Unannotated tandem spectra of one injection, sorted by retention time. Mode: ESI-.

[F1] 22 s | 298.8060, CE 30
126.9047 (999)

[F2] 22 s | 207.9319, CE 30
101.9397 (999), 127.8700 (897)

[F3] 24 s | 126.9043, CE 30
126.9051 (999)

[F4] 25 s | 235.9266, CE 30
100.9330 (692), 101.9413 (999)

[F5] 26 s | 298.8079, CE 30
126.9047 (999)

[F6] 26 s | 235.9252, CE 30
101.9395 (999), 102.9505 (825)

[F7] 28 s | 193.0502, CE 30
133.0284 (999)

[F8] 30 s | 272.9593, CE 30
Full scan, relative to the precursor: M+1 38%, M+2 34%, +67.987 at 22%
114.9887 (999), 130.9835 (174), 151.0942 (70)

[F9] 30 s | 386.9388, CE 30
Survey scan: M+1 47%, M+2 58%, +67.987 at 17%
114.9883 (783), 158.9778 (999)

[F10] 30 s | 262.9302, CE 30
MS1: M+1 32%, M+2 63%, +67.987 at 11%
104.9596 (999), 120.9545 (158)

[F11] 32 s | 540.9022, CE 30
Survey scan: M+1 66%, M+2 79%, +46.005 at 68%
114.9882 (714), 130.9843 (276), 158.9786 (999), 160.9769 (118), 200.9729 (286), 244.9643 (313), 299.9428 (95), 426.9205 (165)

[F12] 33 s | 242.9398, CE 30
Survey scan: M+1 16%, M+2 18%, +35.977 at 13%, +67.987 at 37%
114.9882 (999), 130.9832 (479)

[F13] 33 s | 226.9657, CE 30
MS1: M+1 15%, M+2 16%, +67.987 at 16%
114.9886 (999)

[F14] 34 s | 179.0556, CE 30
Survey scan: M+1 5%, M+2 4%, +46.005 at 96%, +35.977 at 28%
112.9850 (999)

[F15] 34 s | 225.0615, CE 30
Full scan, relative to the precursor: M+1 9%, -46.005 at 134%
101.0241 (999)

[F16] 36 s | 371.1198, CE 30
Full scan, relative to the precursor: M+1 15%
111.0450 (16), 127.0395 (30), 173.0453 (23), 191.0559 (999)

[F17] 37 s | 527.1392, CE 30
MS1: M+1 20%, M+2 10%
110.9849 (164), 111.9642 (16), 152.9956 (40), 185.0217 (999)

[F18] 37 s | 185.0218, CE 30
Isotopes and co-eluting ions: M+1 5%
110.9837 (999)

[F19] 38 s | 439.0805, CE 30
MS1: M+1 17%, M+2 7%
191.0558 (999)

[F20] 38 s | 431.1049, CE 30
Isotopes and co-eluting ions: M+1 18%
117.5405 (150), 191.0559 (999), 198.9024 (141)

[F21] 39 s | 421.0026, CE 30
111.0080 (999), 111.1203 (50), 129.0208 (84), 154.9979 (25), 173.0098 (57), 173.0463 (59), 191.0195 (301), 191.0560 (550), 207.0508 (35)

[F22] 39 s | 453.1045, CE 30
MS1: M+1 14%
191.0547 (873), 259.0565 (316), 317.0549 (999)

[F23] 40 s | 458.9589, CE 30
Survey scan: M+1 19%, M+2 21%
111.0083 (999), 191.0193 (651), 191.0569 (412), 363.1292 (56)

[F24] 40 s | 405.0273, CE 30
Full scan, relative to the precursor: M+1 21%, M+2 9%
108.9905 (38), 111.0083 (999), 125.0091 (268), 167.0191 (68), 191.0199 (354), 191.0562 (300), 196.9921 (69), 229.0578 (87), 231.0345 (64), 301.0441 (78)

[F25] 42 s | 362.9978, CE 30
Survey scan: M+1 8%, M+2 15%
111.0087 (999), 115.0029 (364), 133.0135 (331), 191.0195 (167), 191.0554 (201)

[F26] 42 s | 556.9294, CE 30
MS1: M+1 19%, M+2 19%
111.0087 (454), 173.0083 (103), 191.0189 (999)

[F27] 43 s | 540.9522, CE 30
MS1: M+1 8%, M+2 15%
111.0095 (184), 191.0204 (999), 244.9024 (559), 258.9168 (402), 308.9883 (279)

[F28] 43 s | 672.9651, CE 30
376.9287 (537), 418.9375 (98), 480.9405 (999)

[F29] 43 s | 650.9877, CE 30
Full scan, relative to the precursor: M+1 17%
111.0087 (164), 191.0194 (999)

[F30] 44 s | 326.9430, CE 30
111.0082 (999), 191.0213 (90), 191.0560 (360)

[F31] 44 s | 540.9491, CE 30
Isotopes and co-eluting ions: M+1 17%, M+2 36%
111.0077 (711), 191.0193 (832), 244.9010 (999), 348.9196 (540)

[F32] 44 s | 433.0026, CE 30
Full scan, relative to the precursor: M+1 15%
105.6168 (137), 111.0093 (999), 191.0196 (818)

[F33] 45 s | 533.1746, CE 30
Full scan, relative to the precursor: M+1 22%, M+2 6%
191.0557 (999)

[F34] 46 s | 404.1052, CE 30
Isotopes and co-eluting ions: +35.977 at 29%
111.0120 (999)

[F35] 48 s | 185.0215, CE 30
110.9850 (999)

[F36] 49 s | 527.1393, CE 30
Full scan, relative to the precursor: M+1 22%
110.9849 (90), 185.0217 (999)

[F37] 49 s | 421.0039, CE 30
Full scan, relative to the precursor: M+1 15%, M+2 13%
111.0084 (999), 129.0199 (126), 191.0200 (347), 191.0554 (678)

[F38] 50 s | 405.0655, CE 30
111.0083 (999), 125.0091 (282), 129.0180 (211), 191.0189 (502), 191.0565 (518), 196.9875 (135)

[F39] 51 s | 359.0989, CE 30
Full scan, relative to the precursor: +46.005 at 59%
135.0450 (999)

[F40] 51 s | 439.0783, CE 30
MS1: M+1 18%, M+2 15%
325.0671 (999), 377.2342 (728)

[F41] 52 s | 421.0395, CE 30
111.0082 (962), 191.0201 (777), 191.0557 (999)

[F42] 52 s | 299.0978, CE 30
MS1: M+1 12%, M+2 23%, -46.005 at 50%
126.9052 (999)

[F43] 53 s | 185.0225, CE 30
110.9850 (999)

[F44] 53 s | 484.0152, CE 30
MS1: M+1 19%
171.9458 (999), 376.1874 (182), 438.1214 (391)

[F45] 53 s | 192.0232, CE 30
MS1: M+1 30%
112.0123 (999)

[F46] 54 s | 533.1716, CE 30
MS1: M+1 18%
191.0561 (999)

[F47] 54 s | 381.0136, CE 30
125.0249 (207), 168.0061 (584), 169.0128 (427), 283.0457 (179), 301.0577 (999)

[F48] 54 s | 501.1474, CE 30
159.0313 (999)

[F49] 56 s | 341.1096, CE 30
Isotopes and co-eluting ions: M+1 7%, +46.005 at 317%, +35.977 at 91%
161.0257 (999)

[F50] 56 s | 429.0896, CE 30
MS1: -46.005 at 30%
191.0556 (999)

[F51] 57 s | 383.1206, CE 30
191.0563 (999)

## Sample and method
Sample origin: Ipomoea batatas
Mass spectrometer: Shimadzu LCMS-9030
This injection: strain: Atacama; method: reversed-phase C18, negative mode, Shimadzu LCMS-9030 qTOF; material: leaves; extract: 80% methanol; sample source: leaves Biological Replication
Study: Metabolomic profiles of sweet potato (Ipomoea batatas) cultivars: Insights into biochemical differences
